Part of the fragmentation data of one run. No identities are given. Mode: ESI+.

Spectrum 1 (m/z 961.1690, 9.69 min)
faint, below 5%: 87.044 115.077 164.915 233.175 292.885 317.168 445.302 563.372 564.369 623.438 735.480 738.515 795.539 796.535 853.571 873.612 875.614 912.627 930.652 931.639 932.643 937.643 956.742 956.979 958.005 958.422 959.584
moderate, 5-30%: 337.104 957.183 957.674 958.204 958.330 958.681 959.198 959.660
intense, above 30% of base peak: 961.166

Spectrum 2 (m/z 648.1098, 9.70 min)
faint, below 5%: 115.074 117.090 157.122 175.132 186.128 215.144 233.173 244.164 273.187 302.210 305.874 646.453
moderate, 5-30%: 267.178 338.109
intense, above 30% of base peak: 337.105 648.110

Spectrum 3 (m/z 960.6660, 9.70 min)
faint, below 5%: 117.090 190.906 233.173 302.202 302.708 331.214 337.106 419.289 447.297 449.308 505.333 554.371 563.376 603.410 622.324 679.451 737.504 793.500 793.540 795.536 796.556 836.507 932.146 932.628 949.673 956.182 956.711 957.320 957.657 957.994
moderate, 5-30%: 957.168 957.697 958.193 958.338 958.690
intense, above 30% of base peak: 960.667

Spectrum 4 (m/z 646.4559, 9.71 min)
moderate, 5-30%: 101.096 115.078 117.089 157.123 175.132 186.122 215.140 233.175 247.838 267.179 273.187 305.867 314.202 331.213 338.110 447.295 466.295 487.326 525.357 564.366 621.417 623.721
intense, above 30% of base peak: 337.105

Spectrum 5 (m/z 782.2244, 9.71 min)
moderate, 5-30%: 81.032 175.132 203.125 331.228 380.250 389.250 401.300 409.271 437.287 447.290 467.304 496.327 496.816 505.330 612.919 737.502 764.534 776.224 778.542 779.272 779.522 779.867 780.235 780.521
intense, above 30% of base peak: 87.044 782.218

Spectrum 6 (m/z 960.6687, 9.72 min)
faint, below 5%: 87.039 99.079 117.091 157.106 175.133 255.155 270.714 291.216 337.104 391.271 505.338 564.377 622.420 679.461 737.506 795.541 853.585 874.108 911.622 931.120 936.643 950.173 955.989 956.355 956.697 957.132 957.183 957.688 958.002 958.099 958.342 958.831 959.013
moderate, 5-30%: 958.191 958.692
intense, above 30% of base peak: 960.667

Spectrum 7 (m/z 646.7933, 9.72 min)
moderate, 5-30%: 87.045 157.121 175.131 233.174 244.165 247.831 273.187 302.206 338.107 389.250 409.271 409.765 438.292 447.293 561.371 563.384 621.418 646.793
intense, above 30% of base peak: 117.090 337.105

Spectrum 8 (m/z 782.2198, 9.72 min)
moderate, 5-30%: 81.031 203.125 305.872 325.892 380.244 438.293 505.340 525.347 554.369 583.879 679.446 679.477 774.905 780.296 780.514
intense, above 30% of base peak: 87.043 99.079 117.090 175.132 389.251 447.294 496.329 563.375 779.513 782.218

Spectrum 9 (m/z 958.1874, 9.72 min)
moderate, 5-30%: 175.127 233.174 291.210 313.202 337.087 389.259 447.295 563.368 603.417 621.418 679.458 680.465 737.501 738.509 795.525 796.541 853.578 873.572 911.623 912.646 934.187 938.648 955.720 956.228
intense, above 30% of base peak: 117.089 958.188

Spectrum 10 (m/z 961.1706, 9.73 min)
faint, below 5%: 115.074 117.090 175.132 233.175 244.165 313.199 331.216 337.105 389.277 447.300 505.335 563.376 621.418 677.440 679.467 680.464 737.500 793.508 796.547 937.190 949.677 950.160 950.692 956.715 956.889 957.170 957.306 957.673 957.780 957.986 959.510
moderate, 5-30%: 958.189 958.690 959.190 959.654
intense, above 30% of base peak: 961.168

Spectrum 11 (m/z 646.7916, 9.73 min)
moderate, 5-30%: 81.031 99.080 117.092 139.075 157.123 175.129 206.142 215.147 244.168 267.176 305.876 331.220 389.246 445.276 447.273 467.302 505.335 563.380 621.413 622.437 641.458 646.795
intense, above 30% of base peak: 337.103

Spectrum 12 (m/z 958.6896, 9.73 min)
moderate, 5-30%: 87.043 117.091 157.119 175.132 186.125 233.171 331.209 337.102 365.133 387.231 447.289 505.338 545.956 563.381 621.413 679.470 680.471 719.480 737.501 795.540 796.551 853.586 911.624 955.707 956.206 956.661 957.183
intense, above 30% of base peak: 958.690

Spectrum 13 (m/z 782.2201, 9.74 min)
moderate, 5-30%: 157.122 233.175 363.911 364.246 389.255 496.326 679.451 778.016 780.518
intense, above 30% of base peak: 87.044 99.079 117.090 175.134 267.177 438.287 447.299 467.305 505.334 612.412 621.425 737.500 779.508 779.556 782.217

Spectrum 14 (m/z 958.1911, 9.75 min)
moderate, 5-30%: 81.031 87.044 101.094 115.074 117.090 175.133 197.113 233.174 255.158 273.183 291.214 302.216 331.209 389.244 447.293 505.336 563.392 564.378 621.417 677.447 679.466 680.455 737.494 784.217 795.543 796.539 853.582 854.577 912.632 953.791 955.695 956.347
intense, above 30% of base peak: 958.190

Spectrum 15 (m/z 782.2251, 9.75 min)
moderate, 5-30%: 101.097 157.122 213.106 233.175 264.174 313.200 402.945 409.271 429.286 438.283 496.325 496.837 525.857 554.373 563.372 777.550 779.530 780.232 780.560
intense, above 30% of base peak: 87.044 117.092 380.250 447.292 467.808 505.325 621.417 737.507 782.220

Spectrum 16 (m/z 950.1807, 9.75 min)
moderate, 5-30%: 115.076 157.106 157.124 176.143 217.179 271.206 331.736 369.264 447.292 505.351 563.360 564.376 622.411 680.461 783.864
intense, above 30% of base peak: 99.079 101.097 117.091 159.139 175.132 215.148 233.170 244.167 273.187 302.206 302.711 389.250 621.414 679.459 737.506 795.547 853.576 945.635 946.150 946.651 947.150

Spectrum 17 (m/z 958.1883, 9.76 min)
moderate, 5-30%: 87.043 115.076 117.093 175.131 233.173 389.252 447.295 448.301 505.338 563.356 563.384 564.376 621.416 795.538 796.559 797.551 853.585 854.590 911.630 912.632 936.621 937.628 955.717 956.217
intense, above 30% of base peak: 679.465 737.508 958.192

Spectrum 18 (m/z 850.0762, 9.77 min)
moderate, 5-30%: 87.045 142.936 157.121 180.111 206.137 225.072 337.106 365.137 510.825 533.446 572.351 616.612 679.143 697.510 769.513 797.558 798.029 805.551 808.000 824.367 826.579 827.069 827.573 833.444 837.251 846.090 846.564 846.899 847.902 848.099 848.255 848.362 848.466
intense, above 30% of base peak: 847.091 847.598 850.072

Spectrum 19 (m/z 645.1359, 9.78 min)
intense, above 30% of base peak: 81.030 87.044 101.096 117.090 157.122 175.135 186.123 215.145 233.172 244.163 247.830 267.176 273.184 305.870 306.206 325.216 337.101 380.244 389.254 438.282 438.787 447.295 448.293 467.302 467.816 505.334 525.355 563.377 621.417 641.442 641.947

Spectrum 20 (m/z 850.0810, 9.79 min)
faint, below 5%: 142.939 206.140 266.177 306.208 310.849 482.655 485.877 507.677 510.339 561.348 797.879 821.065 828.064 845.593 846.911 846.959 847.169 847.267 847.723
moderate, 5-30%: 117.093 157.121 264.180 783.837 805.533 826.577 827.076 827.585 846.067 846.570 846.612 847.512 848.099 848.565
intense, above 30% of base peak: 847.097 847.592 850.074

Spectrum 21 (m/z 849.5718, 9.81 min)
faint, below 5%: 87.045 235.162 331.230 335.879 365.139 510.326 559.310 679.468 679.495 737.499 802.282 805.528 807.263 808.040 826.497 827.586 828.085 828.569 838.541 845.532 845.904 847.693
moderate, 5-30%: 81.030 157.120 337.104 826.566 827.060 845.589 846.566 846.895 847.097 847.240 847.595
intense, above 30% of base peak: 849.574

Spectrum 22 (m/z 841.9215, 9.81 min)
faint, below 5%: 87.041 101.094 117.088 157.127 206.137 215.156 244.160 255.157 438.288 447.295 467.312 487.321 545.363 554.371 612.415 737.493 784.885 795.557 814.562 839.552
moderate, 5-30%: 99.080 337.103 496.328 554.875 783.541 783.877 784.210 784.533 839.931 840.268
intense, above 30% of base peak: 841.916

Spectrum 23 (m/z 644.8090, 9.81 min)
intense, above 30% of base peak: 81.031 87.044 99.080 117.091 157.103 175.134 186.126 215.145 228.817 244.166 267.183 286.859 302.209 305.876 306.205 380.246 389.247 409.268 438.780 447.289 467.811 496.326 505.335 525.355 554.372 563.373 612.417 621.422 641.423 641.936

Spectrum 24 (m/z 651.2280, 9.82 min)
faint, below 5%: 647.433 647.763
moderate, 5-30%: 338.109 649.115 649.447
intense, above 30% of base peak: 337.104 648.109 648.442 648.777

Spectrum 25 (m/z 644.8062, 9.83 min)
moderate, 5-30%: 157.121 306.205 380.747 409.768 438.789 525.353
intense, above 30% of base peak: 81.032 87.044 99.080 117.092 175.135 186.122 187.124 215.146 233.177 244.166 247.827 267.177 273.184 286.861 287.195 305.869 380.241 389.249 409.270 438.288 447.297 467.305 467.814 496.336 505.338 563.380 621.417 641.443

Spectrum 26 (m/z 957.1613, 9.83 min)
moderate, 5-30%: 115.074 117.092 157.105 157.121 175.134 233.175 273.181 389.250 447.295 505.330 563.370 621.419 622.423 680.465 719.496 737.510 795.538 796.549 853.585 854.602 908.113 911.606 913.623 936.635 937.145 937.652 950.167 954.673 955.174
intense, above 30% of base peak: 87.044 679.462 957.160

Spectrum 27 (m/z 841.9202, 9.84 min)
faint, below 5%: 99.082 101.095 117.088 157.125 233.174 309.224 380.254 447.291 468.305 487.322 496.327 505.333 583.402 785.194 838.600
moderate, 5-30%: 337.104 467.310 467.816 496.834 554.370 563.374 783.536 784.214 784.551 784.878 839.929 840.268
intense, above 30% of base peak: 783.875 841.920

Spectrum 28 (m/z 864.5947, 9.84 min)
faint, below 5%: 258.159 302.210 328.763 338.114 358.817 365.141 402.214 422.215 427.298 524.741 773.115 834.186 837.751 859.940 861.528 861.938
moderate, 5-30%: 81.031 87.046 99.080 157.121 273.201 337.106 786.568 841.582 841.930 860.256 860.658 860.919 861.231 861.584 861.735 862.117 862.261 862.627
intense, above 30% of base peak: 860.586 864.599

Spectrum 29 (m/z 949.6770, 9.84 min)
moderate, 5-30%: 99.079 115.073 157.100 157.122 159.137 186.123 215.141 229.143 322.223 389.240 407.300 429.286 447.292 505.339 506.333 534.872 563.375 621.420 622.425 737.514 738.518 795.533 853.586 854.592 865.105 911.611 945.655
intense, above 30% of base peak: 87.043 101.097 117.088 175.131 233.174 244.167 273.186 331.227 679.462

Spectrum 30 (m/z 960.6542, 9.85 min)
faint, below 5%: 87.044 117.092 175.132 203.125 233.172 244.169 337.101 360.248 371.242 447.289 505.354 563.379 621.413 622.429 679.461 737.507 738.502 795.545 853.588 911.647 912.643 913.626 936.638 937.147 937.640 949.691 956.722 958.005 958.352 958.975 959.071
moderate, 5-30%: 957.165 957.667 958.183 958.689
intense, above 30% of base peak: 960.664

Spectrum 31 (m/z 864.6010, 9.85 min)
faint, below 5%: 81.031 112.051 133.086 146.813 178.024 224.174 229.149 233.173 283.116 302.203 360.254 400.961 456.328 467.818 469.710 478.371 584.420 737.527 763.532 841.585 844.077 847.799 860.489 861.608
moderate, 5-30%: 157.125 264.184 841.912 860.260 860.583 860.912 861.251 861.951 862.118 862.239 862.626
intense, above 30% of base peak: 864.601

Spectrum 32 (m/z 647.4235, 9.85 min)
faint, below 5%: 117.093 429.277 641.451
moderate, 5-30%: 175.135 186.125 215.146 233.176 244.167 247.830 248.164 273.188 305.876 325.216 338.114 389.248 409.767 438.286 447.299 467.309 496.335 505.334 525.352 621.421
intense, above 30% of base peak: 337.105 647.425

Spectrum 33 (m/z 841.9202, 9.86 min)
faint, below 5%: 81.032 99.082 101.095 175.131 247.839 331.731 409.265 421.960 448.295 467.806 525.866 563.377 612.417 613.419 641.427 679.465 737.495 784.876 795.523 795.554 834.244 838.547 839.575
moderate, 5-30%: 87.043 117.090 233.175 525.348 554.372 783.541 783.872 784.214 784.542 838.605 839.938 840.256
intense, above 30% of base peak: 841.920

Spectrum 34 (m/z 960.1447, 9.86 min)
faint, below 5%: 117.090 175.134 203.127 273.187 313.194 371.244 389.259 429.286 447.290 505.337 563.373 621.422 679.465 737.509 738.500 795.546 853.584 854.593 911.632 912.637 937.628 937.666 956.206 956.669 956.700 956.835 957.310 958.030 958.325
moderate, 5-30%: 87.044 936.639 937.134 957.166 957.664
intense, above 30% of base peak: 958.180 960.144

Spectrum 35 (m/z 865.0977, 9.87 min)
faint, below 5%: 117.091 190.903 200.123 236.161 351.252 371.236 466.227 549.404 748.515 783.652 786.569 801.347 841.602 841.924 842.598 853.605 860.573 861.418 861.663 861.857 862.281 862.453 863.257 863.482
moderate, 5-30%: 157.120 175.136 842.245 843.907 860.910 861.249 861.595 862.116 862.612 863.127 863.569
intense, above 30% of base peak: 865.097

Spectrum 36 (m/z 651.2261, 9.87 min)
faint, below 5%: 339.111 647.429 647.924
moderate, 5-30%: 338.109 647.761 649.110 649.448
intense, above 30% of base peak: 337.103 648.107 648.443 648.777

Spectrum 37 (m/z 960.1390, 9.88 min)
faint, below 5%: 81.031 99.079 117.088 186.125 197.114 337.108 399.232 447.292 505.335 563.374 621.425 679.468 680.461 737.501 784.217 795.544 853.577 884.615 911.627 937.632 938.136 955.704 956.702 956.975 957.078 957.574 957.994 958.054 958.348
moderate, 5-30%: 87.044 936.642 937.137 957.160
intense, above 30% of base peak: 957.667 958.176 960.144

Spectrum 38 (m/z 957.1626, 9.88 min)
moderate, 5-30%: 81.032 175.134 261.175 273.165 389.248 447.295 448.293 475.289 505.342 563.381 621.421 622.426 679.458 680.477 737.503 738.509 795.546 796.544 853.576 854.581 907.611 913.631 938.128 953.627
intense, above 30% of base peak: 87.043 117.090 936.650 937.134 937.650 954.684 955.192 957.167

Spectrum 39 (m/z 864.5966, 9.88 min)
faint, below 5%: 222.131 233.079 235.164 271.247 331.241 365.130 434.953 515.376 549.422 603.413 848.707 860.344 860.440 861.639 862.360
moderate, 5-30%: 87.045 101.094 157.120 215.159 233.180 313.190 841.917 842.260 860.245 860.580 861.244 861.578 861.742 861.917 862.045 862.113 862.613 862.692
intense, above 30% of base peak: 860.914 864.599

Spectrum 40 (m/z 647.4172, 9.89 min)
faint, below 5%: 81.029 229.141 313.202 331.206 331.226 364.245 380.245 438.281
moderate, 5-30%: 87.043 99.081 101.095 117.090 186.119 215.144 338.108 380.747 409.259 447.287 505.336 525.357 563.380 621.412 622.425 645.772
intense, above 30% of base peak: 337.104 647.426

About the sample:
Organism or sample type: Homo sapiens
Acquired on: maXis
Material: feces
Data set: Danone fermentation study
